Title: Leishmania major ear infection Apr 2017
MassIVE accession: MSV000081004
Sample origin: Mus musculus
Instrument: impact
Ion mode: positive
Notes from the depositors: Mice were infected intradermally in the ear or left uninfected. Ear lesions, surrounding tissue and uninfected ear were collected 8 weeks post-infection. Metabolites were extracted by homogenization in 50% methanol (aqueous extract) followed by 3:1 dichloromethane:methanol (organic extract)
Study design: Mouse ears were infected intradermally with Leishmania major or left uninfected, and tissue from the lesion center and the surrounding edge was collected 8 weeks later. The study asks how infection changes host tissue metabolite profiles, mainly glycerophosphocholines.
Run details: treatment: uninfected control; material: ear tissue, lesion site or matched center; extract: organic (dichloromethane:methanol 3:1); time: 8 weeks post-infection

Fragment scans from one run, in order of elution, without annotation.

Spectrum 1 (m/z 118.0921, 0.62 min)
#Mass	Int.
76.989	5
81.983	7
83.053	4
84.965	3
85.994	11
91.062	3
93.027	5
97.003	13
103.060	19
104.003	100
105.050	3
113.008	5
118.093	18

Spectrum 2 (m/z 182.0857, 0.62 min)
#Mass	Int.
78.997	10
84.967	31
90.953	58
91.061	58
95.056	13
95.979	24
97.004	12
97.975	89
102.978	16
104.002	22
113.970	61
115.979	15
116.976	11
117.948	10
118.950	20
119.056	35
122.005	13
123.050	29
124.979	13
131.978	39
133.985	26
134.951	10
136.082	23
136.939	11
136.958	29
142.990	100
152.957	31
170.962	15

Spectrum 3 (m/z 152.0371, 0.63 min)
#Mass	Int.
79.005	57
79.025	24
80.060	22
81.017	17
81.080	21
84.050	17
84.088	20
87.000	33
88.958	16
89.006	15
97.012	18
99.008	19
104.062	18
105.011	76
110.038	25
116.939	29
116.992	17
122.091	20
124.980	16
128.025	37
129.025	17
130.020	16
134.947	100
136.000	24
137.082	20
142.987	22
146.038	17
148.028	17

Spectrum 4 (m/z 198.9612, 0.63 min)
#Mass	Int.
84.053	13
84.967	78
93.054	14
97.008	13
98.982	12
103.962	11
113.016	12
113.993	11
121.046	23
132.964	16
133.028	16
136.933	13
138.936	20
138.973	12
140.967	16
143.009	14
149.993	18
151.966	14
156.961	21
158.974	14
168.977	20
170.968	47
174.979	100
175.977	16
176.986	50
180.948	21
188.980	52
192.985	38

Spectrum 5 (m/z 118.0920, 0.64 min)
#Mass	Int.
74.964	4
76.933	3
76.988	5
78.992	7
85.989	8
91.061	6
94.999	15
97.005	5
102.932	3
103.062	9
104.003	100
105.003	5
105.049	6
105.997	3
108.964	5
112.025	4
113.008	8
118.091	22

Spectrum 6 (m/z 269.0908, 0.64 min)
#Mass	Int.
82.046	3
84.967	5
94.046	3
110.041	16
118.948	3
119.042	6
135.038	3
136.065	15
137.052	100
137.077	6
138.054	4
152.065	8
157.991	4
169.938	5
179.940	4
183.973	3
186.105	3
188.979	5
197.879	3
213.926	3
216.943	3
218.963	3
219.993	3
234.960	4
236.959	3
237.969	4
250.974	4
263.919	4

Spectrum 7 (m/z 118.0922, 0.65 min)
#Mass	Int.
76.987	13
78.991	22
83.007	7
85.029	6
88.031	8
91.065	9
94.998	56
95.067	7
97.002	13
99.016	4
103.060	10
104.002	100
105.051	13
105.853	3
113.008	9
114.012	6
118.090	42

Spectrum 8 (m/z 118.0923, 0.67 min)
#Mass	Int.
76.986	6
77.047	5
78.989	4
84.969	10
85.994	15
94.996	18
96.987	8
97.003	14
100.946	5
102.935	7
103.060	15
104.003	100
104.994	4
105.050	13
113.003	3
115.008	3
118.093	27

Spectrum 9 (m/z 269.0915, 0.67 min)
#Mass	Int.
94.047	3
95.092	2
102.979	2
110.040	12
119.044	6
136.068	13
136.939	2
137.051	100
138.055	5
139.985	3
150.989	2
152.059	4
152.945	2
153.040	2
158.007	3
168.926	2
174.981	3
210.948	2
234.955	10
235.955	4
236.975	3
238.972	3
246.898	3
247.922	2
250.911	3
254.946	3
259.912	2
264.914	7

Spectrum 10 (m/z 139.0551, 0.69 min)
#Mass	Int.
74.984	7
93.051	75
94.054	5
94.073	5
94.999	7
95.068	40
98.950	7
100.032	9
102.979	8
104.001	8
104.999	8
112.044	8
117.935	4
121.045	100
122.927	4
122.958	9
123.029	8
126.994	8
131.988	10
135.971	7
139.054	52

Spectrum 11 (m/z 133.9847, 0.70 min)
#Mass	Int.
76.985	3
78.992	3
79.006	14
81.008	9
84.052	7
85.972	5
86.066	5
87.002	6
87.105	10
88.952	5
94.998	5
97.006	17
97.968	7
102.976	6
104.002	12
105.006	5
106.968	7
113.005	10
113.967	5
115.973	10
116.937	26
119.055	6
120.028	7
124.014	5
124.981	40
128.996	13
133.986	100

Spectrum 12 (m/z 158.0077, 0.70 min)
#Mass	Int.
79.004	3
84.966	3
90.952	5
97.000	11
97.014	10
97.975	3
104.003	11
106.971	3
107.955	2
108.969	3
113.969	2
115.976	5
116.977	5
124.981	14
125.008	4
133.916	2
133.985	56
134.918	2
134.947	4
134.966	2
134.987	5
142.989	100
143.989	6
152.953	5

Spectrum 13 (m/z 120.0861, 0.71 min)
#Mass	Int.
78.957	8
79.000	11
84.967	61
86.011	5
91.060	12
92.069	9
93.078	6
95.002	11
95.056	12
96.015	7
97.003	65
97.998	7
101.954	5
103.062	100
103.083	6
104.001	8
104.066	7
104.953	4
105.001	7
105.030	8
105.049	21
105.066	7
105.997	10
114.995	6
115.012	9
117.009	10
118.073	7
120.088	94

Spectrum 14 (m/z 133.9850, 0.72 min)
#Mass	Int.
79.005	4
81.007	4
84.051	4
84.965	7
86.104	4
86.999	8
88.962	4
91.062	3
94.996	4
95.053	4
97.001	12
97.967	3
102.973	3
104.002	31
105.014	4
106.973	11
106.997	4
108.967	4
111.015	7
113.007	5
115.975	23
116.938	16
119.049	3
124.980	13
125.011	6
125.977	8
133.985	100

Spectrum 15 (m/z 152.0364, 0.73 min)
#Mass	Int.
79.000	7
80.057	11
84.053	21
86.011	11
87.001	9
97.014	39
99.012	8
100.999	7
104.003	28
105.008	28
106.994	11
107.010	12
108.052	18
110.043	8
116.940	11
118.036	10
118.953	9
123.020	19
125.000	11
126.095	8
128.024	9
130.013	6
133.949	5
134.947	100
135.038	16
142.991	11
146.031	11
146.997	13

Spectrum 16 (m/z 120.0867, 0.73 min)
#Mass	Int.
77.046	8
78.992	66
84.967	13
90.953	5
91.060	18
93.075	6
94.083	7
94.993	6
95.058	15
97.002	74
98.003	6
102.054	6
103.030	5
103.062	100
103.998	6
105.007	8
105.051	26
115.005	6
120.086	64

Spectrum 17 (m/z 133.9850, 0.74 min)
#Mass	Int.
74.938	3
76.987	4
78.996	6
80.021	4
84.967	8
85.994	4
88.000	3
88.960	5
89.000	3
89.988	4
94.996	5
97.014	15
102.091	3
104.001	32
105.009	6
106.039	4
106.971	14
111.017	3
115.972	11
116.056	4
116.936	10
116.951	3
116.973	4
118.069	4
124.088	3
124.979	18
125.980	4
133.985	100

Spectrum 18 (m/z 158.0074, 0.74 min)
#Mass	Int.
79.003	11
84.969	4
94.996	2
97.013	12
97.980	2
104.003	13
106.972	6
106.998	6
113.971	4
115.974	15
124.980	12
125.008	8
133.984	58
134.176	3
134.949	2
134.988	10
135.949	2
142.989	100
143.988	8
144.985	4
152.958	5

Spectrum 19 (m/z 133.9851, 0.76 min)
#Mass	Int.
77.980	3
79.003	5
86.971	3
89.001	5
92.888	3
93.013	2
94.998	4
97.003	14
98.003	5
104.002	19
106.968	11
107.960	3
107.997	3
115.974	8
116.937	10
117.009	4
117.975	4
118.071	2
124.979	22
125.009	3
128.980	4
131.060	3
133.986	100

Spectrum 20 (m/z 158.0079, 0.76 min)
#Mass	Int.
79.005	7
85.992	3
94.996	3
97.014	11
97.973	6
104.002	11
106.969	3
107.000	6
108.970	3
115.976	6
124.979	12
125.007	8
133.985	40
134.951	4
134.982	2
136.958	3
138.988	2
142.990	100
143.990	7
151.994	3
152.957	3

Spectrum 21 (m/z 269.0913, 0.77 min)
#Mass	Int.
84.967	8
98.007	5
102.977	11
110.040	6
110.067	5
119.036	7
135.035	7
136.068	18
137.051	100
138.060	4
152.063	19
153.046	7
155.013	6
157.027	4
168.959	5
177.889	4
188.984	9
192.150	4
203.939	5
213.202	5
216.965	6
235.963	9
236.943	9
236.964	5
239.941	6
250.969	4
264.914	8
266.900	5

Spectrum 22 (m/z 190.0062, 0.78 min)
#Mass	Int.
84.050	8
84.967	100
86.103	4
90.955	6
102.976	8
104.004	7
105.053	5
106.955	5
119.077	4
122.968	5
124.977	5
127.011	5
134.952	11
136.949	5
138.039	7
139.005	5
149.051	5
152.956	15
155.981	4
158.966	6
158.989	11
160.961	5
160.981	5
165.012	4
168.928	16
172.992	6
174.976	15
176.978	6

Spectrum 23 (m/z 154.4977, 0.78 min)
#Mass	Int.
78.990	6
79.003	19
81.079	7
82.904	8
86.994	7
90.958	6
92.956	7
95.001	6
103.995	10
107.057	5
113.008	4
115.978	6
116.942	4
116.992	5
118.930	9
124.057	7
124.982	5
133.960	5
133.983	31
134.948	8
134.985	7
135.001	7
136.946	5
142.955	8
142.990	100
143.994	5
151.994	5
152.957	8

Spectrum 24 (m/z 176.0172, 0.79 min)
#Mass	Int.
79.003	41
84.966	100
88.959	21
93.078	14
96.998	18
97.014	54
98.001	22
102.976	32
104.010	22
106.996	26
112.997	25
116.073	19
120.986	26
125.008	27
127.976	13
134.950	16
134.971	15
135.952	13
138.951	24
138.967	16
138.997	13
146.967	20
148.967	14
156.969	39
157.962	20
158.008	21
158.971	21
170.965	15

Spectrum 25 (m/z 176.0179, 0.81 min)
#Mass	Int.
76.880	11
78.990	13
84.091	10
84.966	100
90.954	11
95.015	13
102.975	19
105.062	10
106.009	18
119.007	13
120.957	13
122.959	15
125.005	12
125.994	15
133.959	11
134.945	15
135.000	11
138.968	11
140.962	15
142.990	25
147.006	11
156.969	52
157.078	12
157.964	19
158.011	18
158.966	22
170.965	16
172.972	14

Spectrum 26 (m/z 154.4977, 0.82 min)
#Mass	Int.
77.983	6
78.923	10
78.991	5
84.937	5
85.084	6
86.998	11
90.951	10
94.987	8
96.999	12
97.016	6
97.969	8
104.004	36
106.970	7
115.014	8
118.928	6
124.979	12
126.972	8
133.984	28
134.952	16
135.951	8
137.065	6
138.058	6
142.965	8
142.991	100
143.986	6
151.068	6
152.006	8
152.956	9

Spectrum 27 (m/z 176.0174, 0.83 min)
#Mass	Int.
78.991	8
79.004	22
84.966	100
87.965	7
88.960	9
97.014	17
102.976	6
104.007	12
106.998	14
110.920	6
115.014	6
116.940	9
118.988	8
120.960	10
120.984	6
122.026	6
125.002	10
134.948	11
135.964	8
138.956	10
138.972	13
144.995	8
146.964	6
154.081	7
156.976	28
158.976	25
166.983	8
170.969	14

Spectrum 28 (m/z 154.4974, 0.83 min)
#Mass	Int.
82.035	3
86.997	4
89.000	4
97.012	13
97.964	5
98.051	3
102.962	3
104.000	11
109.035	5
111.984	4
113.043	5
115.976	5
116.935	3
118.936	3
124.055	4
124.980	19
128.026	3
133.983	56
134.929	3
134.945	14
135.000	7
136.938	4
136.955	4
142.990	100
144.004	6
146.992	3
151.980	5
152.956	4

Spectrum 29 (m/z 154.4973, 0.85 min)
#Mass	Int.
79.004	8
82.057	5
86.009	5
88.999	4
90.956	3
96.999	5
97.016	11
97.995	3
104.001	17
109.044	3
113.006	5
113.969	5
113.996	5
115.973	7
116.938	2
133.985	50
134.063	7
134.950	3
135.008	8
135.947	5
136.935	8
141.079	3
142.990	100
151.992	5
152.958	18

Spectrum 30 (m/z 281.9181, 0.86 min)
#Mass	Int.
84.959	6
89.946	6
97.995	6
120.091	6
126.027	6
128.995	6
134.947	6
136.977	7
167.923	7
183.941	6
193.942	6
202.950	5
209.962	9
211.945	7
214.927	8
225.898	10
227.885	11
234.937	7
234.957	11
245.901	29
246.894	5
248.977	6
258.009	5
263.908	100
264.907	16
268.900	11
274.952	6
281.922	16
